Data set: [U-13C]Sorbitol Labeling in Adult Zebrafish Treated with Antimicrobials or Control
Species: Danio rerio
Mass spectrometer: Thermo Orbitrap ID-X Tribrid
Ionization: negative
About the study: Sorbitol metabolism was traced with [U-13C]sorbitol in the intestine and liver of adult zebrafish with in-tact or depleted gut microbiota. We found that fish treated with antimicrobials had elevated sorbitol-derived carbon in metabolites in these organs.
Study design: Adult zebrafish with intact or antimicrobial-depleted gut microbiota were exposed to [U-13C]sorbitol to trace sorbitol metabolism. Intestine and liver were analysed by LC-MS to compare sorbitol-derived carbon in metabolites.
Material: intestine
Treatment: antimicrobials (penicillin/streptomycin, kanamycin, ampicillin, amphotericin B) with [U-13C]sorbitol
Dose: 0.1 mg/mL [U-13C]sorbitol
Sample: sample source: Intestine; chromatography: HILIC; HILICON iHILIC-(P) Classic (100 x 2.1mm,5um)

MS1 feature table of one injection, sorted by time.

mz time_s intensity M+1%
268.031 179 4.1e3 -
280.086 180 2.6e4 13
143.991 180 5.5e3 -
83.025 181 7.8e4 -
156.991 181 2.1e4 -
300.193 181 1.0e4 24
302.151 181 4.2e3 -
338.082 181 5.5e3 21
103.040 183 3.7e4 -
142.020 183 1.4e4 -
281.060 184 6.0e4 7
133.992 184 1.4e4 -
147.030 184 4.6e3 -
357.080 184 3.5e4 9
293.150 184 1.1e4 18
120.038 185 2.2e4 13
146.028 185 4.2e3 -
151.043 185 4.0e3 -
357.214 186 6.4e3 19
105.038 186 1.6e4 -
143.035 186 8.2e3 -
237.091 186 4.4e3 -
343.199 186 4.1e3 -
297.077 187 1.4e5 5
147.066 187 3.0e4 4
125.024 187 5.2e3 -
101.061 187 4.3e3 -
177.023 188 6.8e4 3
201.124 188 1.6e4 11
234.088 188 5.7e3 -
231.135 189 1.2e4 10
146.028 190 8.5e3 -
447.260 191 6.0e3 -
137.036 193 2.7e4 6
142.051 193 2.5e4 -
121.030 193 6.5e3 13
98.061 193 5.2e3 -
151.043 194 5.5e3 -
127.004 195 2.1e4 -
114.936 195 1.3e4 -
404.102 195 7.0e3 -
141.020 195 6.7e3 -
146.017 196 5.6e3 -
202.050 196 5.4e3 -
330.088 196 7.0e3 -
134.895 197 2.4e4 -
267.092 197 5.3e3 -
312.095 198 4.5e3 -
229.028 198 4.1e3 -
329.086 198 1.1e5 -
350.165 198 4.3e4 12
302.066 198 3.4e4 6
119.947 198 4.3e3 -
266.090 199 8.4e4 -
127.004 199 8.3e3 -
206.012 199 5.6e3 -
265.119 199 4.2e3 -
99.009 199 2.6e4 -
161.045 200 5.7e3 -
147.030 200 4.3e3 -
229.062 201 3.3e4 7
136.891 201 5.7e3 -
182.989 201 1.0e5 -
144.045 201 4.3e3 -
99.009 202 2.2e4 -
195.087 202 7.7e3 -
197.044 202 5.6e3 -
228.995 202 4.3e3 -
151.061 202 3.0e4 4
197.042 202 6.0e3 -
94.981 203 6.2e4 -
313.111 203 8.7e3 -
315.119 203 6.1e3 -
135.066 203 4.2e3 -
99.009 204 3.2e4 -
238.075 204 7.5e3 -
539.250 205 1.3e4 27
175.025 205 1.2e4 7
322.087 205 1.9e4 14
227.140 205 4.2e3 -
318.094 205 4.2e3 -
112.052 206 4.5e4 -
87.045 206 8.9e3 -
116.043 206 5.4e3 -
141.020 207 9.6e3 -
253.092 207 6.2e3 12
100.022 210 5.9e3 -
146.966 210 8.3e4 -
277.056 210 4.2e3 -
114.936 211 1.2e4 -
215.049 212 1.3e4 10
138.056 212 4.0e3 -
246.082 212 3.9e3 -
110.976 212 1.5e5 -
391.162 212 6.8e3 24
246.080 213 6.8e3 -
101.025 213 6.3e3 -
147.030 213 5.0e3 -
98.025 213 4.5e3 -
311.070 213 7.6e3 19
337.035 213 4.3e3 -
98.025 214 6.0e3 -
103.004 215 6.1e3 -
73.030 216 6.1e4 -
210.044 216 5.2e3 -
75.009 217 8.2e3 -
348.149 217 4.3e3 -
73.030 218 7.5e4 2
144.012 218 5.1e4 -
477.216 218 7.9e3 27
172.098 218 5.9e3 -
193.050 218 5.7e3 -
99.020 218 4.6e3 -
100.023 218 4.4e4 2
360.149 218 6.9e3 -
227.129 219 1.6e4 12
279.039 219 1.4e5 4
347.073 219 7.8e3 14
325.065 219 6.2e3 -
248.004 219 4.7e3 -
252.087 220 4.6e3 -
111.020 221 3.5e4 -
267.044 221 4.8e3 -
114.936 221 1.0e4 -
145.050 221 4.6e3 -
99.009 222 3.3e4 -
185.009 222 3.1e4 7
243.055 222 4.4e3 -
537.234 222 2.4e4 28
151.043 222 4.9e3 -
131.071 224 1.2e4 -
114.936 224 1.1e4 -
331.078 224 8.5e3 -
253.033 224 4.7e3 -
251.078 225 9.6e3 -
279.134 225 4.1e3 -
88.012 225 4.1e3 -
147.030 226 5.4e3 -
169.011 226 4.9e3 -
336.148 227 1.0e4 16
116.928 228 8.2e3 -
261.025 228 4.2e3 -
182.989 228 1.1e5 -
120.038 230 2.0e4 -
142.998 231 4.6e3 -
475.201 231 9.5e3 27
99.009 232 3.4e4 -
234.080 232 4.6e3 26
92.025 233 4.4e3 -
182.989 233 1.2e5 -
358.133 233 1.6e4 16
327.072 233 1.2e4 16
142.998 233 5.6e3 -
117.056 233 4.5e3 -
195.033 234 5.9e3 -
173.082 234 1.5e4 8
99.009 236 4.5e4 -
116.929 236 7.3e3 -
171.114 236 1.7e4 -
205.098 236 6.3e3 -
151.043 236 4.9e3 -
157.123 237 3.8e4 -
131.035 237 1.0e4 -
135.066 237 4.5e3 -
147.030 237 4.0e3 -
358.105 237 1.4e4 12
315.083 237 4.1e3 -
110.036 237 4.1e3 -
261.088 238 6.3e3 -
263.023 239 2.8e4 9
193.071 239 1.3e4 10
71.014 242 8.5e4 -
76.970 242 6.9e3 -
146.966 242 9.6e4 -
220.064 242 8.9e3 -
226.012 242 4.5e3 -
99.009 243 4.3e4 2
220.066 243 4.9e3 -
71.014 244 1.2e5 -
227.999 244 4.7e3 -
71.014 245 1.1e5 -
94.981 245 9.0e4 -
139.037 246 6.2e3 -
215.128 246 1.1e4 14
71.014 247 1.1e5 1
141.019 247 7.8e3 -
116.934 247 4.1e3 -
141.020 248 1.1e4 -
142.998 248 5.2e3 -
99.009 249 5.5e4 -
147.030 249 5.1e3 -
75.009 249 4.9e3 -
228.993 249 3.2e4 -
208.985 249 8.8e3 -
73.030 250 3.8e4 -
346.133 250 4.3e3 25
187.108 251 5.3e3 -
299.096 251 2.0e4 14
201.124 251 1.1e4 12
126.905 251 1.1e4 -
147.030 251 5.1e3 -
251.103 252 6.2e3 -
125.900 252 1.3e4 -
128.035 253 2.3e4 -
217.003 253 1.4e4 -
114.936 253 1.3e4 -
254.007 254 3.9e3 -
189.004 255 5.3e3 -
103.040 257 6.6e4 -
343.086 257 1.8e4 17
343.022 257 1.1e4 10
457.169 257 1.1e4 -
228.080 257 1.1e4 23
187.024 257 9.5e3 -
356.171 257 4.2e3 -
663.213 257 5.3e3 45
103.040 258 7.5e4 -
162.940 258 5.4e3 -
124.984 259 4.1e4 -
161.913 259 1.1e4 -
254.022 259 8.1e3 -
209.949 260 1.7e4 5
231.943 260 8.0e3 -
256.021 260 4.2e3 -
103.040 261 1.3e5 -
169.098 261 8.1e3 -
256.019 261 7.0e3 -
273.076 261 4.7e3 -
334.133 261 1.5e4 -
132.012 261 7.7e3 -
141.020 261 7.4e3 -
225.926 262 5.2e3 -
143.991 263 1.2e4 -
449.185 263 8.4e3 -
88.004 263 4.0e3 -
147.066 265 1.5e4 7
147.030 265 4.5e3 -
217.119 265 2.8e4 8
389.091 265 2.6e4 18
253.031 265 1.4e4 -
125.899 265 4.2e3 -
149.045 266 5.1e3 -
221.030 267 1.5e4 8
174.956 267 5.4e3 -
254.008 268 4.5e3 -
117.019 268 9.2e3 -
250.995 268 4.1e3 -
243.011 269 4.1e3 -
71.014 269 1.0e4 -
185.043 269 4.1e3 -
130.051 270 9.3e3 -
168.013 271 4.8e3 -
99.009 271 5.0e4 -
201.124 272 8.0e3 15
142.998 274 5.9e3 -
281.099 275 1.8e4 -
167.021 275 4.9e3 -
88.040 277 8.5e3 -
142.998 277 7.9e3 -
118.993 277 5.8e3 -
127.015 277 4.0e3 -
226.997 278 1.3e5 3
218.104 278 1.2e5 4
263.023 278 6.7e4 6
123.902 278 4.4e4 -
214.021 278 1.3e4 -
226.012 278 5.5e3 -
125.900 278 1.1e4 -
322.133 278 1.0e4 13
152.048 278 4.5e3 -
176.095 278 4.0e3 -
99.009 279 5.9e4 -
141.019 279 7.2e3 -
305.012 279 4.1e3 17
173.009 280 1.6e4 -
147.030 280 6.8e3 -
176.096 280 4.3e3 -
129.019 280 6.1e4 -
190.035 280 9.6e3 9
71.014 280 7.5e3 -
208.985 280 7.4e3 -
152.048 280 5.6e3 -
191.019 280 4.8e3 -
111.009 281 2.4e4 -
102.056 281 2.0e4 -
68.996 281 1.6e4 -
165.019 281 1.3e4 -
179.067 281 4.3e3 -
99.045 281 1.8e4 -
210.044 282 9.6e3 7
144.038 282 5.1e3 15
173.010 283 6.3e3 18
270.103 283 5.0e3 -
68.996 284 7.6e3 -
83.025 284 4.2e3 -
221.072 284 4.1e3 27
250.075 284 8.8e3 -
206.103 284 5.0e3 -
114.937 284 4.8e3 -
112.052 284 4.0e3 -
263.041 285 6.2e3 -
92.034 286 2.4e4 -
384.153 286 7.3e3 20
267.064 286 5.7e3 -
206.105 286 4.0e3 -
129.020 286 1.5e4 -
129.019 287 1.8e4 -
281.052 287 1.8e4 12
250.078 287 4.9e3 25
92.035 288 3.8e4 -
182.989 288 2.3e4 -
201.040 288 4.1e3 -
269.079 289 9.5e3 20
358.109 289 4.5e3 -
135.031 289 9.3e3 -
179.056 289 7.3e3 -
89.029 289 6.7e3 -
187.042 290 2.9e4 4
171.027 290 1.3e4 -
236.007 290 1.0e4 11
268.071 290 8.6e3 -
357.106 290 2.9e4 -
330.070 290 8.1e3 16
135.032 290 7.4e3 -
201.038 290 6.2e3 -
73.030 290 5.3e3 -
498.359 290 4.9e3 -
303.050 291 9.1e3 -
535.156 291 8.8e3 25
268.074 291 7.6e3 -
186.045 291 5.3e3 -
179.058 292 4.6e3 -
267.081 293 1.1e4 -
99.009 293 1.0e4 -
171.029 293 7.7e3 -
470.190 293 4.3e3 -
129.019 294 9.5e3 -
177.040 295 1.7e4 -
162.984 295 5.0e3 -
158.120 296 4.6e3 -
202.108 296 7.3e3 9
158.119 297 1.1e4 11
99.009 297 9.5e3 -
210.088 297 6.0e3 -
127.004 298 4.7e4 -
129.020 298 7.4e3 -
305.009 298 2.3e4 7
283.267 299 5.2e3 -
228.995 300 7.0e3 -
146.967 300 6.6e3 -
281.053 300 5.1e3 -
221.093 300 4.1e3 -
177.041 301 1.1e5 2
73.030 301 3.6e4 -
99.009 301 6.5e3 -
258.146 301 5.2e3 -
270.104 301 4.2e3 -
127.004 301 6.5e4 -
130.084 301 9.8e3 -
164.068 301 6.5e3 -
147.066 301 6.2e3 -
130.052 302 1.4e4 -
273.107 302 6.9e3 21
157.125 303 7.4e3 -
160.062 304 6.7e4 4
236.007 304 7.3e3 -
147.045 305 3.9e4 -
114.937 305 5.0e3 -
246.075 305 4.2e3 -
332.118 305 1.0e4 21
164.077 305 9.7e3 -
226.077 305 4.5e3 -
164.075 306 2.2e4 13
99.009 306 6.1e3 -
256.061 307 7.1e3 -
226.075 307 6.6e3 -
212.090 307 1.1e4 11
94.981 307 6.3e3 -
131.084 307 5.5e3 -
151.041 307 4.2e3 -
125.900 308 1.6e4 -
220.065 308 4.2e3 -
212.092 308 5.4e3 -
146.966 309 8.1e4 -
141.020 309 1.1e4 -
68.996 309 4.7e3 -
151.040 310 2.7e4 7
304.151 310 4.1e3 -
149.045 311 7.7e3 -
130.085 311 1.4e4 -
99.009 311 5.2e3 -
248.975 311 4.3e3 -
134.895 313 7.3e3 -
199.032 313 4.5e3 -
78.959 314 9.6e3 -
125.001 314 5.4e3 -
399.083 315 6.7e3 -
391.065 315 5.4e3 -
120.038 316 2.1e4 -
420.128 316 1.9e4 13
